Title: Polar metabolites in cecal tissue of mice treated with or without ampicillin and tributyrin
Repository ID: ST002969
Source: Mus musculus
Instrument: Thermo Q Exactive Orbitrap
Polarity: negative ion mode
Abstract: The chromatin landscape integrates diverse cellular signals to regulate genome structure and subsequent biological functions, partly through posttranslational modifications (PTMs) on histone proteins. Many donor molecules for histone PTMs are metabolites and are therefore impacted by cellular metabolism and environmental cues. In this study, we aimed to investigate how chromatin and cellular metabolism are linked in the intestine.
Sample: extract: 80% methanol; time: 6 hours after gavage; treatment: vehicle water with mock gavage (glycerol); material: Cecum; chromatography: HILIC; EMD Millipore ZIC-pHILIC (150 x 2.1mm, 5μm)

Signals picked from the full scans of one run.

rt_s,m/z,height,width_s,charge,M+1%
562,190.108,4.9e4,13,-,-
562,110.025,4.1e4,65,-,-
562,79.957,3.9e4,21,-,-
562,60.962,3.3e4,9,-,-
562,515.175,4.6e4,25,1,40
562,525.665,3.2e4,25,2,47
563,168.014,1.5e5,19,-,-
563,125.024,4.1e4,32,-,-
563,144.067,3.1e4,46,-,-
563,280.236,2.8e4,17,-,-
565,188.035,5.0e4,21,-,-
566,514.673,9.8e4,27,-,-
566,513.665,7.5e4,25,2,46
567,281.099,2.5e5,11,1,14
567,114.936,7.9e4,82,-,-
567,60.931,3.6e4,36,-,-
567,297.243,2.8e4,8,-,-
568,501.666,9.3e4,27,2,45
569,166.081,3.5e4,82,-,-
571,250.996,3.9e4,10,-,-
573,121.052,2.1e5,10,-,-
573,107.045,2.1e5,13,-,-
573,91.030,2.1e5,10,-,-
573,68.014,2.0e5,8,-,-
573,65.014,2.0e5,13,-,-
573,131.036,1.9e5,10,-,-
573,120.057,1.9e5,11,-,-
573,66.010,1.8e5,8,-,-
573,148.052,1.7e5,11,-,-
573,108.020,1.7e5,10,-,-
573,133.052,1.6e5,10,-,-
573,136.052,1.6e5,13,-,-
573,122.036,1.5e5,8,-,-
573,157.052,1.4e5,10,-,-
573,171.068,1.4e5,10,-,-
573,130.041,1.4e5,11,-,-
573,65.998,1.4e5,10,-,-
573,118.041,1.3e5,13,-,-
573,159.068,1.3e5,10,-,-
573,186.078,1.2e5,10,-,-
573,163.063,1.2e5,11,-,-
573,90.010,1.1e5,13,-,-
573,147.068,1.1e5,11,-,-
573,93.009,1.0e5,8,-,-
573,175.063,9.2e4,10,-,-
573,138.067,8.2e4,11,-,-
573,69.009,7.8e4,6,-,-
573,149.047,7.7e4,13,-,-
573,172.063,7.1e4,10,-,-
573,134.072,6.7e4,10,-,-
573,189.078,6.2e4,10,-,-
573,162.067,6.2e4,8,-,-
573,146.072,6.1e4,11,-,-
573,198.079,6.0e4,10,-,-
573,98.036,5.9e4,13,-,-
573,94.005,5.9e4,8,-,-
573,97.041,5.8e4,11,-,-
573,144.057,5.2e4,10,-,-
573,121.041,4.9e4,13,-,-
573,164.047,4.8e4,10,-,-
573,190.073,4.7e4,8,-,-
573,138.031,4.5e4,8,-,-
573,177.078,4.5e4,10,-,-
573,123.020,4.4e4,10,-,-
573,160.063,4.3e4,10,-,-
573,152.047,4.2e4,8,-,-
573,174.078,4.1e4,8,-,-
573,202.073,4.1e4,8,-,-
573,187.062,4.0e4,11,-,-
573,184.063,4.0e4,10,-,-
573,110.044,4.0e4,10,-,-
573,119.025,3.9e4,10,-,-
573,67.030,3.9e4,15,-,-
573,160.052,3.9e4,8,-,-
573,84.020,3.9e4,10,-,-
573,216.089,3.8e4,6,-,-
573,113.036,3.7e4,10,-,-
573,94.030,3.7e4,13,-,-
573,191.057,3.7e4,10,-,-
573,150.983,3.6e4,8,-,-
573,94.041,3.6e4,8,-,-
573,87.045,3.5e4,21,-,-
573,200.094,3.4e4,8,-,-
573,135.068,3.3e4,8,-,-
573,185.083,3.3e4,11,-,-
573,150.031,3.2e4,8,-,-
573,135.056,3.2e4,6,-,-
573,158.047,3.2e4,10,-,-
573,161.083,3.1e4,10,-,-
573,140.047,3.1e4,23,-,-
573,241.084,2.9e4,8,-,-
573,212.094,2.8e4,8,-,-
573,120.020,2.8e4,8,-,-
573,500.658,4.5e4,23,2,44
573,594.242,3.9e4,21,1,36
575,236.005,2.9e5,48,-,-
575,61.008,1.2e5,11,-,-
575,62.004,5.9e4,17,-,-
575,116.025,4.3e4,13,-,-
575,225.089,3.7e4,8,-,-
575,146.036,3.5e4,11,-,-
575,287.088,3.4e4,65,-,-
575,332.219,3.0e4,13,-,-
575,600.297,7.1e4,34,1,34
577,135.051,2.9e4,29,-,-
579,268.070,9.5e4,15,-,-
579,102.020,5.0e4,65,-,-
579,557.137,2.4e5,17,1,22
579,478.162,1.6e5,21,1,20
579,573.111,1.1e5,17,1,23
579,543.140,9.2e4,15,1,24
579,598.150,9.0e4,17,1,26
579,803.236,9.0e4,13,1,37
579,825.218,5.1e4,13,1,35
579,746.243,3.8e4,17,1,38
579,658.089,3.3e4,19,-,-
579,847.199,3.1e4,17,1,48
579,487.650,3.0e4,25,1,16
581,61.008,1.1e5,8,-,-
581,352.051,5.8e4,23,-,-
581,335.061,5.3e4,21,-,-
581,768.225,3.0e4,17,1,36
582,170.997,3.6e4,31,-,-
582,157.087,2.9e4,27,-,-
583,616.292,1.4e5,38,1,34
583,642.115,3.7e4,19,1,22
584,60.979,6.7e4,8,-,-
584,196.029,5.8e4,27,-,-
585,478.187,1.4e5,27,-,-
586,62.985,8.8e4,40,-,-
588,126.905,1.5e5,44,-,-
588,61.008,8.1e4,8,-,-
588,253.031,6.1e4,31,-,-
588,67.030,3.4e4,10,-,-
588,217.033,3.1e4,15,-,-
588,237.008,2.8e4,8,-,-
589,479.190,3.0e4,27,1,10
590,61.972,6.2e4,40,-,-
590,138.031,4.0e4,12,-,-
590,162.078,3.4e4,8,-,-
590,190.073,3.4e4,17,-,-
590,94.041,3.1e4,10,-,-
592,91.030,1.8e5,10,-,-
592,121.052,1.8e5,15,-,-
592,136.052,1.5e5,15,-,-
592,107.025,1.4e5,15,-,-
592,130.041,1.4e5,12,-,-
592,118.041,1.3e5,12,-,-
592,150.067,1.1e5,12,-,-
592,131.091,8.9e4,17,-,-
592,172.063,6.4e4,15,-,-
592,81.046,6.3e4,15,-,-
592,149.047,6.0e4,13,-,-
592,189.078,5.6e4,10,-,-
592,116.025,5.4e4,13,-,-
592,121.041,5.3e4,15,-,-
592,104.026,3.2e4,12,-,-
594,92.026,2.9e5,15,-,-
594,110.036,2.9e5,15,-,-
594,131.037,2.0e5,12,-,-
594,120.057,1.8e5,15,-,-
594,134.036,1.7e5,15,-,-
594,163.062,1.7e5,17,-,-
594,157.052,1.6e5,12,-,-
594,148.052,1.6e5,12,-,-
594,133.052,1.6e5,8,-,-
594,122.036,1.5e5,15,-,-
594,171.068,1.4e5,12,-,-
594,159.068,1.3e5,10,-,-
594,90.010,1.3e5,10,-,-
594,186.079,1.3e5,10,-,-
594,108.020,1.3e5,15,-,-
594,61.008,1.0e5,8,-,-
594,175.063,7.7e4,12,-,-
594,144.057,7.7e4,10,-,-
594,105.046,7.4e4,17,-,-
594,93.010,7.0e4,12,-,-
594,134.072,6.7e4,13,-,-
594,162.067,6.0e4,12,-,-
594,62.004,5.8e4,12,-,-
594,187.062,5.6e4,8,-,-
594,213.089,4.8e4,8,-,-
594,160.052,4.4e4,12,-,-
594,164.047,3.9e4,23,-,-
594,113.036,3.8e4,17,-,-
594,185.083,3.6e4,15,-,-
594,152.047,3.5e4,23,-,-
594,137.047,3.4e4,8,-,-
594,140.047,3.3e4,15,-,-
594,135.068,3.1e4,12,-,-
594,168.050,2.8e4,31,-,-
594,210.079,2.8e4,12,-,-
596,209.067,1.8e5,17,-,-
596,59.985,3.5e4,10,-,-
598,157.123,3.2e4,8,-,-
600,181.051,5.1e4,25,-,-
600,101.981,4.7e4,19,-,-
600,119.035,4.1e4,33,-,-
600,129.976,3.9e4,19,-,-
600,117.056,3.2e4,15,-,-
602,61.009,9.3e4,6,-,-
602,180.014,3.5e4,19,-,-
604,285.094,1.6e5,17,-,-
604,65.014,1.3e5,12,-,-
604,151.040,3.6e4,37,-,-
606,68.014,1.2e5,13,-,-
606,66.010,1.0e5,10,-,-
606,69.009,5.4e4,8,-,-
606,93.010,4.3e4,8,-,-
606,283.078,3.9e4,17,-,-
606,146.072,3.3e4,12,-,-
607,222.098,1.2e5,17,-,-
607,234.042,3.7e4,27,-,-
607,78.959,2.9e4,21,-,-
607,127.051,2.8e4,13,-,-
608,484.174,4.3e4,31,1,25
609,160.062,1.4e5,23,-,-
609,61.008,1.0e5,17,-,-
609,179.021,5.5e4,21,-,-
609,212.988,5.4e4,21,-,-
609,167.058,4.5e4,46,-,-
609,284.268,3.4e4,21,-,-
609,320.116,2.9e4,8,-,-
609,105.936,2.8e4,12,-,-
610,461.208,3.9e4,33,-,-
611,89.052,1.5e5,19,-,-
611,130.051,1.3e5,31,-,-
611,115.021,8.6e4,25,-,-
611,125.900,4.8e4,8,-,-
611,269.212,2.9e4,12,-,-
613,72.998,2.5e5,19,-,-
613,96.970,1.5e5,198,-,-
613,135.971,5.8e4,60,-,-
613,88.916,5.0e4,13,-,-
613,149.995,4.3e4,52,-,-
613,89.079,3.9e4,19,-,-
613,297.243,3.2e4,13,-,-
615,186.046,2.9e5,19,-,-
615,103.999,1.2e5,116,-,-
617,145.052,2.8e5,15,-,-
617,242.078,2.7e5,17,-,-
617,132.057,2.6e5,21,-,-
617,171.068,1.2e5,13,-,-
617,121.052,1.1e5,27,-,-
617,134.036,1.1e5,21,-,-
617,157.052,1.1e5,13,-,-
617,120.057,1.0e5,44,-,-
617,131.036,9.9e4,13,-,-
617,148.052,9.6e4,41,-,-
617,122.036,9.1e4,44,-,-
617,159.068,7.4e4,19,-,-
617,150.067,7.2e4,21,-,-
617,138.067,6.1e4,17,-,-
617,90.010,5.5e4,54,-,-
617,98.036,3.7e4,37,-,-
617,88.970,3.3e4,31,-,-
619,92.026,1.3e5,44,-,-
619,136.052,9.8e4,17,-,-
619,82.030,8.3e4,41,-,-
619,288.084,6.2e4,15,-,-
619,215.129,6.1e4,27,-,-
619,99.020,5.3e4,75,-,-
619,150.023,3.7e4,10,-,-
621,88.997,1.2e5,15,-,-
621,122.988,3.5e4,39,-,-
621,78.959,3.4e4,31,-,-
621,88.988,3.3e4,33,-,-
623,72.999,1.8e5,12,-,-
623,60.977,8.3e4,13,-,-
623,199.073,3.0e4,23,-,-
623,59.985,2.8e4,33,-,-
625,118.041,7.7e4,19,-,-
625,116.035,7.4e4,62,-,-
625,209.030,5.9e4,56,-,-
625,294.993,3.0e4,31,-,-
627,61.008,7.4e4,13,-,-
627,114.936,5.2e4,8,-,-
627,320.037,4.0e4,23,-,-
627,149.992,3.7e4,54,-,-
627,391.064,3.2e4,10,-,-
627,140.072,2.9e4,29,-,-
629,121.030,9.9e4,52,-,-
629,116.929,6.5e4,56,-,-
629,225.113,3.2e4,15,-,-
629,163.025,2.8e4,10,-,-
631,226.996,4.6e4,56,-,-
631,170.997,4.5e4,58,-,-
631,100.041,4.0e4,27,-,-
631,97.030,3.1e4,66,-,-
632,217.036,6.6e4,15,-,-
632,166.082,3.2e4,19,-,-
634,94.981,2.6e5,29,-,-
634,68.014,1.2e5,12,-,-
634,136.052,8.5e4,31,-,-
634,69.009,4.7e4,10,-,-
634,153.030,4.5e4,25,-,-
634,271.070,3.3e4,12,-,-
636,114.936,5.6e4,19,-,-
638,222.098,4.7e4,17,-,-
638,125.900,3.2e4,12,-,-
640,84.009,1.6e5,134,-,-
640,152.023,9.8e4,21,-,-
640,172.062,4.7e4,23,-,-
640,122.976,3.8e4,33,-,-
642,108.020,6.4e4,43,-,-
642,302.026,5.2e4,21,-,-
642,186.078,4.7e4,27,-,-
642,173.083,3.0e4,25,-,-
644,61.008,5.4e4,10,-,-
644,93.010,3.6e4,29,-,-
644,325.042,3.2e4,14,-,-
644,89.941,3.2e4,31,-,-
644,175.062,2.9e4,48,-,-
648,257.089,4.0e4,77,-,-
648,128.072,2.9e4,21,-,-
650,66.010,6.0e4,16,-,-
650,135.031,2.8e4,8,-,-
652,84.991,1.7e5,73,-,-
652,61.009,5.2e4,25,-,-
652,131.036,4.7e4,10,-,-
652,151.040,3.7e4,23,-,-
654,274.112,9.8e4,19,-,-
654,125.900,3.2e4,10,-,-
656,146.046,1.0e5,25,-,-
656,234.042,3.9e4,58,-,-
658,279.009,5.3e4,21,-,-
658,278.119,3.9e4,19,-,-
660,253.093,2.1e5,15,1,10
660,382.110,8.3e4,12,-,-
660,69.009,3.7e4,8,-,-
660,153.006,3.6e4,27,-,-
660,338.197,3.0e4,54,-,-
662,151.061,1.9e5,19,-,-
662,159.030,5.4e4,25,-,-
662,84.046,4.0e4,15,-,-
662,125.024,3.2e4,60,-,-
662,204.088,2.8e4,14,-,-
663,197.067,4.5e4,17,-,-
665,122.086,1.5e5,15,-,-
665,120.070,8.5e4,15,-,-
667,190.036,1.1e5,19,-,-
667,201.124,1.1e5,14,-,-
667,149.995,3.6e4,58,-,-
667,195.051,3.2e4,41,-,-
669,116.035,1.7e5,19,-,-
669,360.127,1.3e5,15,1,13
669,72.999,7.9e4,19,-,-
669,129.007,7.2e4,62,-,-
669,85.004,6.2e4,109,-,-
669,281.108,4.3e4,10,-,-
669,153.998,3.6e4,27,-,-
669,160.062,3.1e4,21,-,-
669,297.243,2.7e4,81,-,-
671,110.036,6.8e4,21,-,-
671,149.045,5.1e4,23,-,-
673,114.936,6.0e4,21,-,-
673,196.028,5.8e4,31,-,-
675,135.031,2.9e4,25,-,-
675,61.008,2.8e4,14,-,-
675,634.303,4.2e4,19,1,32
677,145.052,6.3e4,14,-,-
677,193.072,4.2e4,17,-,-
677,320.037,3.5e4,21,-,-
677,243.124,3.4e4,17,-,-
677,122.036,3.2e4,12,-,-
677,211.084,2.9e4,89,-,-
679,239.077,1.2e5,19,1,11
679,184.073,8.4e4,16,-,-
679,350.072,4.2e4,14,-,-
679,226.996,2.9e4,17,-,-
679,445.983,3.1e4,14,1,12
681,279.010,8.3e4,19,-,-
681,121.030,7.3e4,56,-,-
681,212.988,3.7e4,12,-,-
681,294.983,3.3e4,17,-,-
683,254.015,5.4e4,16,1,23
683,152.978,2.8e4,54,-,-
685,128.960,1.4e5,47,-,-
685,72.999,7.7e4,8,-,-
685,114.936,6.1e4,10,-,-
685,140.986,5.2e4,82,-,-
687,103.040,2.5e5,41,-,-
687,135.031,3.2e4,15,-,-
691,73.000,7.9e4,8,-,-
691,320.062,7.2e4,15,-,-
691,144.067,4.5e4,174,-,-
691,169.012,4.1e4,17,-,-
691,176.056,2.9e4,15,-,-
693,196.023,8.1e4,15,-,-
693,302.052,7.4e4,15,-,-
693,130.014,7.2e4,56,-,-
693,125.900,3.3e4,23,-,-
694,134.049,1.8e5,14,-,-
694,127.015,7.6e4,58,-,-
694,308.099,4.6e4,10,-,-
694,131.010,4.1e4,19,-,-
696,128.960,2.0e5,49,-,-
696,142.999,1.6e5,39,1,7
696,59.014,7.8e4,86,-,-
696,125.024,3.1e4,157,-,-
